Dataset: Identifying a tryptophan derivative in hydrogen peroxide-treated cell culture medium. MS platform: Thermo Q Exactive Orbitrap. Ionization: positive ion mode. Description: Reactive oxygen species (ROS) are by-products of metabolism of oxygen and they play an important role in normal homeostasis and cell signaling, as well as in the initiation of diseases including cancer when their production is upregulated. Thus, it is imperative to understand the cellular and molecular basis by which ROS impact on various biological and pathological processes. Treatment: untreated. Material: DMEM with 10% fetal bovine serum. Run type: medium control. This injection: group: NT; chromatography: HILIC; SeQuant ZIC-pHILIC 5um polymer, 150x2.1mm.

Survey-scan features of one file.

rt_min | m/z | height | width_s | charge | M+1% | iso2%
8.80 | 135.016 | 3.1e4 | 14 | - | - | -
8.80 | 206.102 | 3.0e4 | 27 | - | - | -
8.80 | 500.295 | 3.0e4 | 16 | - | - | -
8.80 | 260.196 | 2.8e4 | 20 | - | - | -
8.80 | 462.232 | 2.8e4 | 16 | - | - | -
8.83 | 167.069 | 3.5e5 | 17 | 1 | 5 | -
8.83 | 124.125 | 2.4e5 | 9 | - | - | -
8.83 | 374.212 | 2.2e5 | 13 | - | - | -
8.83 | 222.108 | 1.6e5 | 22 | 1 | 12 | -
8.83 | 159.112 | 1.6e5 | 14 | - | - | -
8.83 | 298.160 | 1.3e5 | 16 | - | - | -
8.83 | 329.173 | 1.1e5 | 16 | - | - | -
8.83 | 77.104 | 5.4e4 | 14 | - | - | -
8.83 | 279.112 | 4.1e4 | 17 | - | - | -
8.83 | 207.018 | 3.5e4 | 7 | - | - | -
8.83 | 165.126 | 3.2e4 | 13 | - | - | -
8.83 | 100.095 | 2.9e4 | 11 | - | - | -
8.85 | 235.164 | 9.7e4 | 10 | - | - | -
8.85 | 390.190 | 8.4e4 | 13 | - | - | -
8.85 | 76.088 | 7.5e4 | 13 | - | - | -
8.85 | 356.217 | 5.6e4 | 16 | - | - | -
8.85 | 189.050 | 5.5e4 | 20 | - | - | -
8.85 | 126.104 | 4.6e4 | 10 | - | - | -
8.85 | 188.054 | 4.1e4 | 18 | - | - | -
8.85 | 227.113 | 2.9e4 | 11 | - | - | -
8.87 | 166.072 | 2.6e5 | 17 | 1 | 8 | 22
8.87 | 96.081 | 2.1e5 | 14 | - | - | -
8.87 | 212.039 | 1.7e5 | 23 | - | - | -
8.87 | 140.068 | 1.5e5 | 13 | - | - | -
8.87 | 238.085 | 1.4e5 | 25 | - | - | -
8.87 | 396.194 | 8.2e4 | 14 | - | - | -
8.87 | 263.134 | 6.3e4 | 18 | - | - | -
8.87 | 241.105 | 5.3e4 | 9 | - | - | -
8.87 | 213.093 | 4.1e4 | 21 | - | - | -
8.87 | 117.731 | 3.9e4 | 10 | - | - | -
8.87 | 373.137 | 3.8e4 | 16 | - | - | -
8.87 | 114.038 | 3.7e4 | 17 | - | - | -
8.87 | 304.174 | 3.6e4 | 17 | - | - | -
8.87 | 117.734 | 3.5e4 | 12 | - | - | -
8.87 | 118.440 | 3.1e4 | 16 | - | - | -
8.89 | 314.137 | 1.3e5 | 14 | - | - | -
8.89 | 380.226 | 7.1e4 | 14 | - | - | -
8.89 | 125.106 | 4.9e4 | 16 | - | - | -
8.89 | 418.176 | 4.1e4 | 13 | - | - | -
8.89 | 240.108 | 3.7e4 | 17 | - | - | -
8.89 | 320.151 | 3.5e4 | 14 | - | - | -
8.89 | 402.208 | 3.4e4 | 14 | - | - | -
8.89 | 221.034 | 3.3e4 | 12 | - | - | -
8.89 | 163.053 | 2.9e4 | 8 | - | - | -
8.89 | 180.159 | 2.9e4 | 67 | - | - | -
8.91 | 72.070 | 2.9e5 | 10 | 1 | 8 | -
8.91 | 118.016 | 2.6e5 | 5 | - | - | -
8.91 | 124.125 | 2.2e5 | 12 | - | - | -
8.91 | 117.090 | 1.9e5 | 5 | - | - | -
8.91 | 118.132 | 1.1e5 | 16 | - | - | -
8.91 | 119.113 | 1.0e5 | 17 | - | - | -
8.91 | 80.050 | 8.3e4 | 18 | - | - | -
8.91 | 220.918 | 8.2e4 | 12 | - | - | -
8.91 | 153.053 | 8.1e4 | 15 | - | - | -
8.91 | 152.056 | 8.0e4 | 15 | - | - | -
8.91 | 323.051 | 7.2e4 | 13 | - | - | -
8.91 | 322.054 | 6.4e4 | 12 | - | - | -
8.91 | 119.107 | 4.9e4 | 16 | - | - | -
8.91 | 375.215 | 4.3e4 | 10 | - | - | -
8.91 | 165.088 | 3.7e4 | 50 | - | - | -
8.91 | 118.443 | 3.4e4 | 6 | - | - | -
8.91 | 376.210 | 3.4e4 | 13 | - | - | -
8.91 | 215.222 | 3.2e4 | 10 | - | - | -
8.91 | 469.276 | 3.1e4 | 15 | - | - | -
8.91 | 186.184 | 2.9e4 | 13 | - | - | -
8.91 | 662.498 | 2.9e4 | 20 | - | - | -
8.94 | 307.077 | 3.5e5 | 15 | 1 | 11 | -
8.94 | 306.080 | 2.7e5 | 12 | 1 | 10 | 15
8.94 | 285.095 | 2.6e5 | 13 | 1 | 12 | -
8.94 | 284.098 | 2.0e5 | 15 | 1 | 11 | 20
8.94 | 111.092 | 4.8e4 | 12 | - | - | -
8.94 | 122.071 | 3.4e4 | 13 | - | - | -
8.98 | 95.024 | 3.4e5 | 26 | - | - | -
8.98 | 165.067 | 5.4e4 | 5 | - | - | -
8.98 | 904.777 | 3.4e4 | 16 | - | - | -
9.00 | 124.088 | 1.6e5 | 5 | - | - | -
9.00 | 628.322 | 4.8e4 | 23 | - | - | -
9.00 | 132.965 | 4.0e4 | 75 | - | - | -
9.00 | 279.046 | 2.9e4 | 17 | - | - | -
9.02 | 166.046 | 4.5e4 | 15 | - | - | -
9.02 | 115.404 | 3.5e4 | 20 | - | - | -
9.02 | 121.057 | 3.2e4 | 15 | - | - | -
9.02 | 296.144 | 3.2e4 | 7 | - | - | -
9.04 | 226.191 | 5.6e4 | 21 | - | - | -
9.04 | 291.639 | 4.9e4 | 78 | - | - | -
9.04 | 99.057 | 3.4e4 | 14 | - | - | -
9.07 | 160.034 | 1.3e5 | 12 | - | - | -
9.07 | 220.092 | 7.9e4 | 14 | - | - | -
9.07 | 353.424 | 5.1e4 | 15 | - | - | -
9.07 | 225.032 | 3.5e4 | 21 | - | - | -
9.10 | 327.157 | 3.0e5 | 21 | - | - | -
9.10 | 139.049 | 2.4e5 | 12 | - | - | -
9.10 | 237.147 | 1.5e5 | 13 | - | - | -
9.10 | 238.144 | 1.4e5 | 14 | - | - | -
9.10 | 71.073 | 1.3e5 | 9 | - | - | -
